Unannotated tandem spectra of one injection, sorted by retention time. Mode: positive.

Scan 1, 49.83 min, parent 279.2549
ProductMz,abundance
149.1270,71
201.1425,12
205.1616,19
219.1058,100
222.8538,5
223.1220,5
250.9776,4

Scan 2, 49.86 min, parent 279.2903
ProductMz,abundance
149.1494,84
200.9076,4
201.1403,3
205.1570,50
215.2105,3
219.1297,100
223.1652,5
243.2374,5
250.9157,9
263.2419,4

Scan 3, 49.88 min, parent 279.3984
ProductMz,abundance
149.1071,60
201.1845,12
205.1121,23
219.1380,100
255.9011,3

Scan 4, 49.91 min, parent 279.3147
ProductMz,abundance
149.0880,55
205.1724,21
219.0947,100
251.0857,6

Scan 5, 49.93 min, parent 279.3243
ProductMz,abundance
149.1213,100
191.1795,7
201.1241,9
205.1575,43
219.1436,66
255.9919,7

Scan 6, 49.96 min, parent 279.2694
ProductMz,abundance
149.1377,96
191.1777,11
201.1295,13
205.1072,29
205.2579,4
219.1395,100
223.2782,4
251.9295,4

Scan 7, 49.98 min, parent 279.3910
ProductMz,abundance
149.1137,100
189.0856,4
201.0735,14
205.0987,16
219.1460,83
225.1168,4
251.0619,7
256.0107,4
277.1405,4

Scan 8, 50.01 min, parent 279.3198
ProductMz,abundance
147.9919,3
149.1432,68
201.1104,21
205.1229,28
219.1273,100
223.1558,7

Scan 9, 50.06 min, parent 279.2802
ProductMz,abundance
149.1143,87
170.9294,4
173.1672,4
201.1652,14
204.8360,3
205.1399,37
219.1015,100
250.9515,6
256.1343,5
261.2656,7

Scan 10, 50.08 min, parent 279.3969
ProductMz,abundance
149.0852,54
201.0619,12
205.1134,30
219.1286,100
219.2787,8

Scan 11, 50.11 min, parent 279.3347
ProductMz,abundance
149.1343,62
201.0507,12
205.1671,17
219.1456,100
223.1484,4

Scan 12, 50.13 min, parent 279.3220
ProductMz,abundance
149.1098,100
159.0859,3
190.7823,6
201.1110,6
205.1178,59
219.1342,93
251.1155,6
256.0739,7
263.1794,4

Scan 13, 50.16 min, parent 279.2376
ProductMz,abundance
149.1215,78
167.2059,5
201.2190,15
205.1516,44
219.1409,100

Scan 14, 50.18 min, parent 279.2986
ProductMz,abundance
149.1064,100
201.1000,15
204.8958,5
205.1870,52
219.1068,92
220.0528,4
222.9997,5
225.1797,5
237.9917,4
256.0856,4

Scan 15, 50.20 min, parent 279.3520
ProductMz,abundance
139.1795,4
149.1497,100
184.0235,4
201.0710,16
205.1176,47
219.1529,79
238.1479,4
250.9855,9
251.2092,4

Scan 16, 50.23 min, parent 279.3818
ProductMz,abundance
125.1480,5
149.1159,75
167.1210,9
201.1045,8
204.7798,10
205.1477,36
215.2109,4
219.1123,100
238.0754,3
256.0132,4

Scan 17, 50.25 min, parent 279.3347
ProductMz,abundance
149.1104,81
191.2317,6
201.1274,17
205.0667,34
219.1299,100
237.2197,5
250.9541,8
261.1951,4

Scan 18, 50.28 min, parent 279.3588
ProductMz,abundance
149.1265,100
157.1796,5
201.0879,14
205.2106,31
219.1541,100
237.9296,7
269.9920,5

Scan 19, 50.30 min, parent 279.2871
ProductMz,abundance
149.1080,38
159.1485,4
173.1903,4
179.1169,5
201.1394,24
204.1184,4
205.1012,34
219.1638,100

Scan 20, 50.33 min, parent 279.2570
ProductMz,abundance
149.1092,100
170.2110,4
201.0754,20
205.0955,17
219.1254,88
220.9917,3
243.1414,14
261.1796,4

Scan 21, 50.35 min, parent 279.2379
ProductMz,abundance
149.1375,98
173.1480,3
201.0946,24
203.2417,4
205.1604,48
213.0545,3
219.1488,100
223.2461,10

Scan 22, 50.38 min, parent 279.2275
ProductMz,abundance
149.1296,100
201.0836,10
205.1503,39
217.2421,4
219.1116,47
256.0542,3
260.2421,4

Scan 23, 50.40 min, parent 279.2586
ProductMz,abundance
149.1171,79
201.0745,11
205.1458,36
215.2108,3
219.1178,100
223.2145,5
243.1171,3
261.1298,5

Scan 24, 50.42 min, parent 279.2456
ProductMz,abundance
149.1272,100
191.0566,6
199.1171,4
201.0857,8
205.1067,46
219.1308,93
221.1483,4
238.9607,5
243.0853,3

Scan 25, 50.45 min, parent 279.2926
ProductMz,abundance
149.1299,97
167.0722,5
201.1058,22
205.1117,49
219.1497,100
261.0646,5

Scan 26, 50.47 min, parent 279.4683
ProductMz,abundance
149.1284,82
163.1170,3
191.1290,10
201.1560,10
205.1609,38
219.1192,100
223.0272,3
261.1257,7

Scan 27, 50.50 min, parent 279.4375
ProductMz,abundance
149.1121,100
201.0177,9
205.1054,45
219.1388,53
251.2418,4
265.1426,5

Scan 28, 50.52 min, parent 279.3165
ProductMz,abundance
149.1228,89
201.0480,10
205.1319,53
219.0862,100
219.2784,12
255.9921,7
262.0232,7

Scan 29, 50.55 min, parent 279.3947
ProductMz,abundance
149.1306,100
201.1360,7
205.1247,61
215.1883,8
219.1535,93
219.9003,4
261.0038,4

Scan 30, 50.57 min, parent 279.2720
ProductMz,abundance
149.1157,93
201.1257,9
205.1249,62
219.1049,100
272.8669,3

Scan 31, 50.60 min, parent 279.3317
ProductMz,abundance
149.1117,66
191.0263,4
201.1275,19
205.1212,34
219.1281,100
251.0234,4
263.3111,4

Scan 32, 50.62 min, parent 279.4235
ProductMz,abundance
149.1156,68
201.1030,17
205.1180,43
219.0961,100
223.2579,11
251.1849,3
261.1795,3

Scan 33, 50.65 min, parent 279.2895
ProductMz,abundance
149.1192,100
195.2108,3
201.1506,13
205.1408,42
219.1402,97
220.0861,3

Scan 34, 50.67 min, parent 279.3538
ProductMz,abundance
149.1580,91
201.1259,13
205.1079,31
219.0871,100
223.1210,5

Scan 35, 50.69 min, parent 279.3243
ProductMz,abundance
149.0921,100
191.2231,10
201.1443,11
205.1866,24
217.2102,3
219.1612,96
261.0925,4

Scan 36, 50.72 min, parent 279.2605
ProductMz,abundance
149.0999,100
167.1501,4
191.1876,5
201.1166,9
205.1535,32
219.1382,59
255.9840,6

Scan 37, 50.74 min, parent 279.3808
ProductMz,abundance
149.1339,100
201.1124,13
204.7873,12
205.1255,24
219.1452,72
250.8709,4

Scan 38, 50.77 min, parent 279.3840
ProductMz,abundance
149.1141,98
167.1342,5
191.1170,3
201.1586,12
205.1393,71
218.2329,5
219.1501,100
233.2733,5
251.1656,4
261.2421,3

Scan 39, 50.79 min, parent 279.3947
ProductMz,abundance
115.1167,4
149.1236,100
191.0882,5
201.0178,10
205.0960,53
219.1423,100

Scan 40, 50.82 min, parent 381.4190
ProductMz,abundance
169.1607,20
181.1487,33
197.1662,46
201.1417,30
215.1609,82
225.1221,33
243.1706,100
261.2330,65
275.2071,19
279.1674,19

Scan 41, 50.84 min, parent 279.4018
ProductMz,abundance
149.1100,100
201.1727,13
205.1411,56
219.1079,89

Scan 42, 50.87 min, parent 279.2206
ProductMz,abundance
149.1188,100
201.0808,16
205.1188,33
219.1433,83
223.1521,6

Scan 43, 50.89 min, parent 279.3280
ProductMz,abundance
149.1226,100
201.0929,4
205.1670,49
219.1350,62
233.1169,4

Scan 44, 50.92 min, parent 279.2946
ProductMz,abundance
149.1258,100
191.1092,4
201.1364,10
205.1355,43
219.1075,44
220.1161,3
236.2421,3
256.0230,4

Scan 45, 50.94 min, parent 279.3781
ProductMz,abundance
149.0855,89
201.1323,16
205.1084,59
219.1214,100
255.8671,4

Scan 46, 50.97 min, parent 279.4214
ProductMz,abundance
149.1607,100
167.1184,5
173.1792,3
201.0663,18
201.2238,4
205.1663,69
215.1481,4
219.1017,67
223.1266,4
261.1950,6

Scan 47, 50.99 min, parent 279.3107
ProductMz,abundance
149.1171,100
191.1516,7
201.1596,12
205.1444,37
219.1155,60

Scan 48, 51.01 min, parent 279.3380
ProductMz,abundance
149.1041,100
201.1557,6
205.1427,44
219.1181,44
256.0231,4

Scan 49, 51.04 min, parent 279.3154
ProductMz,abundance
149.1660,100
201.1349,11
205.1288,31
219.1319,81

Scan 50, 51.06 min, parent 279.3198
ProductMz,abundance
149.1180,100
201.0661,12
205.1110,48
215.1483,4
219.1286,78
223.1890,9
234.1482,5

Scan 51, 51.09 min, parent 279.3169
ProductMz,abundance
149.1018,94
167.1036,3
201.0894,19
204.1481,3
205.1378,49
219.1346,100

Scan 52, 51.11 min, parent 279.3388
ProductMz,abundance
149.1246,100
201.1097,10
205.1534,35
219.1275,65
223.1167,3

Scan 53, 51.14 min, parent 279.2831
ProductMz,abundance
149.1638,100
201.1299,11
205.1417,51
219.1513,59
223.1436,7
255.9516,4

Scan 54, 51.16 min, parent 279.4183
ProductMz,abundance
149.0923,100
201.0712,6
204.0605,3
205.1492,52
219.1468,84
223.0921,4

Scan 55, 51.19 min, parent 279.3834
ProductMz,abundance
149.1247,100
205.0859,39
219.1489,62
243.2482,5
261.1950,3

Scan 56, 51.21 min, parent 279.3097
ProductMz,abundance
135.0856,3
149.1224,100
167.1658,4
201.1154,11
205.1445,39
219.1551,70
223.1981,3
243.2421,3

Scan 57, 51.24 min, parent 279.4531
ProductMz,abundance
149.1021,74
201.0921,29
205.1249,35
205.2445,3
219.1270,100
223.2205,4
239.0346,4

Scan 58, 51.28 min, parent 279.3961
ProductMz,abundance
149.1372,100
191.1694,5
201.1051,6
205.1071,39
219.1096,59
223.1043,10
261.1770,5

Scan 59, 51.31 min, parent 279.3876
ProductMz,abundance
149.1259,100
201.1650,7
205.1419,35
219.1186,60
223.1590,4

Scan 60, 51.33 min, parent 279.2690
ProductMz,abundance
149.1289,100
187.1275,5
201.1071,15
205.0948,37
215.1447,5
219.1010,51
243.0805,7
255.8981,5
261.1730,5

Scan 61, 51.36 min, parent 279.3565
ProductMz,abundance
149.1138,100
201.1342,9
205.1432,50
207.1794,3
218.7699,5
219.1295,68
223.1666,4
225.1792,3

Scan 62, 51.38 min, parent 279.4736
ProductMz,abundance
149.1115,100
201.1376,11
205.1485,61
215.1274,4
219.1457,50

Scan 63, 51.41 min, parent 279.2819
ProductMz,abundance
149.1178,100
197.1795,4
201.0636,9
205.1156,45
219.1067,73
223.0915,6
260.1793,4

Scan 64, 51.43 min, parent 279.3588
ProductMz,abundance
149.1067,100
201.1078,11
205.1338,40
219.1102,71
243.1745,13
256.0212,9

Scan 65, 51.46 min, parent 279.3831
ProductMz,abundance
149.1352,100
167.1844,4
201.0847,12
205.1628,34
219.1292,67
223.1852,3
243.1157,4

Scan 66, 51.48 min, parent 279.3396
ProductMz,abundance
149.1344,100
191.2301,4
201.1377,8
205.1192,30
219.1362,76
223.0823,4

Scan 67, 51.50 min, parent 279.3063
ProductMz,abundance
149.1059,100
205.0618,36
219.1191,36
261.1168,3
271.1481,4

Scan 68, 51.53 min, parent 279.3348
ProductMz,abundance
149.1323,100
199.1171,5
201.0748,11
205.1824,43
219.1094,71

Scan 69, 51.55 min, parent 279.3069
ProductMz,abundance
149.0931,100
167.0836,5
201.1386,6
205.1559,44
215.2522,5
219.1114,55
237.1761,4

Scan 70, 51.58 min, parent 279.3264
ProductMz,abundance
149.1263,100
201.1106,11
205.0927,34
219.1329,48
223.1310,4

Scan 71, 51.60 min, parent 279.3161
ProductMz,abundance
149.1081,100
201.0760,6
205.1399,37
219.1166,48
223.1465,5

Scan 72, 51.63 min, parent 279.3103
ProductMz,abundance
149.1068,100
201.1447,15
205.1394,43
219.1320,55
233.0870,3

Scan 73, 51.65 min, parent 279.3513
ProductMz,abundance
149.1245,100
167.0861,4
201.1980,9
205.1497,54
219.1029,58

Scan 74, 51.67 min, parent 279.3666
ProductMz,abundance
149.1294,100
201.0760,15
205.1696,34
219.1558,61
261.2419,3

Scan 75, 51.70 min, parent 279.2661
ProductMz,abundance
149.1189,100
187.1171,4
201.1377,15
205.1230,75
219.1042,93
223.1872,10
233.1313,4
260.2101,4

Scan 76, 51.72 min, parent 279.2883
ProductMz,abundance
149.1209,100
191.1726,3
201.1034,12
205.1175,45
219.1332,43
260.1793,3

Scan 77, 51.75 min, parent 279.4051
ProductMz,abundance
149.1008,100
180.1798,3
201.0267,5
205.1311,58
219.1237,47
223.1245,4

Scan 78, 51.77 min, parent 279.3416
ProductMz,abundance
149.1486,100
201.0753,4
205.1289,44
215.1170,4
219.1433,36

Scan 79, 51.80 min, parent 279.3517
ProductMz,abundance
149.1309,100
191.0279,3
201.1093,14
205.1574,52
219.1250,81
237.9920,6
243.2105,7

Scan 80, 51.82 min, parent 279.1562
ProductMz,abundance
149.1327,100
167.1254,4
201.1132,5
205.1008,55
219.1352,97
223.0921,6
256.0231,3
261.1403,5

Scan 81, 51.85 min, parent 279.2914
ProductMz,abundance
149.1369,100
191.1863,5
201.0930,12
205.1242,56
219.1164,53

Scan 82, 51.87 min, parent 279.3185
ProductMz,abundance
149.1209,100
191.0858,4
205.1149,69
219.1335,60

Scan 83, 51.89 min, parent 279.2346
ProductMz,abundance
149.1195,100
173.2058,3
201.1279,9
205.0954,35
219.1142,46

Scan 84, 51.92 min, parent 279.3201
ProductMz,abundance
149.1328,100
201.1084,14
205.1029,43
215.1868,4
219.1082,61
270.7745,4

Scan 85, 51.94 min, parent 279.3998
ProductMz,abundance
149.1389,100
201.0882,13
205.1542,51
219.1340,48
223.0545,4

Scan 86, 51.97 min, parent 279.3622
ProductMz,abundance
149.1150,100
201.1147,7
205.1262,50
219.1003,50
271.2131,7

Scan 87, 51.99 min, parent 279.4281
ProductMz,abundance
149.1335,93
150.1793,4
201.0462,7
201.2548,4
205.1611,46
219.1695,100

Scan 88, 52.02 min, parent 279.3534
ProductMz,abundance
149.1287,100
191.1861,6
201.1244,7
204.8039,3
205.1493,69
219.1431,59
223.1239,4
261.0800,4

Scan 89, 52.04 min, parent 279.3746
ProductMz,abundance
107.1165,3
149.1213,100
150.1484,6
201.1176,14
205.1246,72
215.1171,6
219.1293,75
221.1796,5
243.2419,4
261.2108,4

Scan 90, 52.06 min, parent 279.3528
ProductMz,abundance
149.0807,100
167.2114,9
191.1794,6
201.1514,6
205.0937,53
205.2455,4
219.1504,75
261.1532,6

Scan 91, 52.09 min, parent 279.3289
ProductMz,abundance
149.1340,100
201.1213,8
205.0824,47
219.1346,48
222.9940,4
237.1797,4

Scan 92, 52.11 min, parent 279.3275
ProductMz,abundance
149.1266,100
201.2092,6
205.1190,53
219.1472,49

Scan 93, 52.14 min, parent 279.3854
ProductMz,abundance
149.1141,100
201.1143,28
205.1605,72
219.1106,76
233.2535,5

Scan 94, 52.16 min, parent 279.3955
ProductMz,abundance
149.1444,100
201.1350,23
205.1013,66
219.1515,44
223.1170,4

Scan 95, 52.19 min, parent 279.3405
ProductMz,abundance
149.1649,100
189.1484,3
191.1616,3
201.0652,5
205.1272,26
219.1226,73
223.1402,11

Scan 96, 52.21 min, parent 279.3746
ProductMz,abundance
149.1372,100
201.1889,8
205.1448,54
219.1347,93

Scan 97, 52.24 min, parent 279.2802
ProductMz,abundance
149.1576,100
167.1342,3
201.0965,7
205.1554,45
219.1308,65
223.1587,3

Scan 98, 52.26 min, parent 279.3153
ProductMz,abundance
149.1364,100
200.9956,5
205.1557,39
215.1455,4
219.1278,53

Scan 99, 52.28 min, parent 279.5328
ProductMz,abundance
149.1236,100
167.0741,4
201.1635,13
205.1429,35
219.1324,51
261.2725,4

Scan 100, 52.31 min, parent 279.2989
ProductMz,abundance
149.1183,100
191.2105,3
201.0894,8
205.1154,67
219.1120,80

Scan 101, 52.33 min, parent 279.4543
ProductMz,abundance
149.0917,92
173.1796,4
201.1460,17
205.0870,60
205.1876,6
219.1282,100
223.1712,5
235.2106,4
261.1579,4

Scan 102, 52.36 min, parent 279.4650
ProductMz,abundance
149.1354,100
201.0805,9
205.0840,56
205.2409,5
206.0854,3
219.1319,80
223.1422,7

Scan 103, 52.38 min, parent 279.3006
ProductMz,abundance
149.1032,100
191.0675,5
201.1400,11
203.8356,3
205.1024,48
219.1316,78
223.1370,4
229.2108,3

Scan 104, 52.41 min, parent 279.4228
ProductMz,abundance
149.1246,100
191.1270,6
201.1459,10
202.1485,6
204.8639,13
205.1360,38
205.9944,7
219.1366,66
238.1170,3

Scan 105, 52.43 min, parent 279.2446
ProductMz,abundance
149.1174,100
167.1008,4
189.0547,3
201.1327,13
205.1466,33
219.1324,59

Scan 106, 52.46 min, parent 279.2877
ProductMz,abundance
149.1272,100
167.0547,3
191.1312,3
201.1384,15
205.1315,35
219.1345,64

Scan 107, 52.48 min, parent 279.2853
ProductMz,abundance
149.1187,100
173.1169,4
191.1661,7
201.1877,8
205.1343,55
214.8983,5
219.1029,64
223.1650,4
253.8048,3
261.1412,8

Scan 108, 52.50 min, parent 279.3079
ProductMz,abundance
149.1325,100
187.1168,3
204.1506,4
205.1058,52
219.1533,50
220.0856,3
223.0849,4

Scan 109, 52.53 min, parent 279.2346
ProductMz,abundance
149.1059,100
201.1367,10
205.1255,48
219.1304,47
261.0233,5

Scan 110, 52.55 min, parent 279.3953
ProductMz,abundance
149.1190,100
191.0309,4
201.1492,11
205.1133,56
219.1302,87
261.2796,3

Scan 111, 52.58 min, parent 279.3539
ProductMz,abundance
149.0903,100
201.0354,6
205.0780,20
219.1291,38
223.2790,4
251.0202,4
261.2915,3

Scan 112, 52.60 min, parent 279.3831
ProductMz,abundance
149.1184,100
167.1301,4
201.1087,9
205.0816,54
219.1132,76
261.1892,5

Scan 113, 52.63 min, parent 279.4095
ProductMz,abundance
149.0955,100
201.0716,9
205.1345,47
219.1005,36
223.0916,6
261.2159,4

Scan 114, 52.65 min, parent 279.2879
ProductMz,abundance
149.1313,100
201.1454,14
204.8419,15
205.1388,51
219.1592,68
223.2146,7

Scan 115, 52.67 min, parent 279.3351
ProductMz,abundance
149.0948,100
201.1250,5
205.1251,58
219.1195,56

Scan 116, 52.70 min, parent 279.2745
ProductMz,abundance
149.1139,100
200.9674,3
201.1740,5
205.1061,63
219.1010,58

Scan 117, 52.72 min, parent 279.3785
ProductMz,abundance
149.1408,100
197.1392,3
201.0588,4
204.0602,5
205.1231,60
219.1429,87
223.1299,4

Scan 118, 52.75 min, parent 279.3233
ProductMz,abundance
149.1074,100
190.9626,3
201.1220,5
205.1564,37
219.1421,49
237.2109,3

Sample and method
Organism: Chlosyne lacinia
Sample: method: positive mode, ion trap; extract: methanol:water 7:3
Study: C.lacinia e T. diversifolia
Tags: LC-MS, Chlosyne lacinia, Tithonia diversifolia
Repository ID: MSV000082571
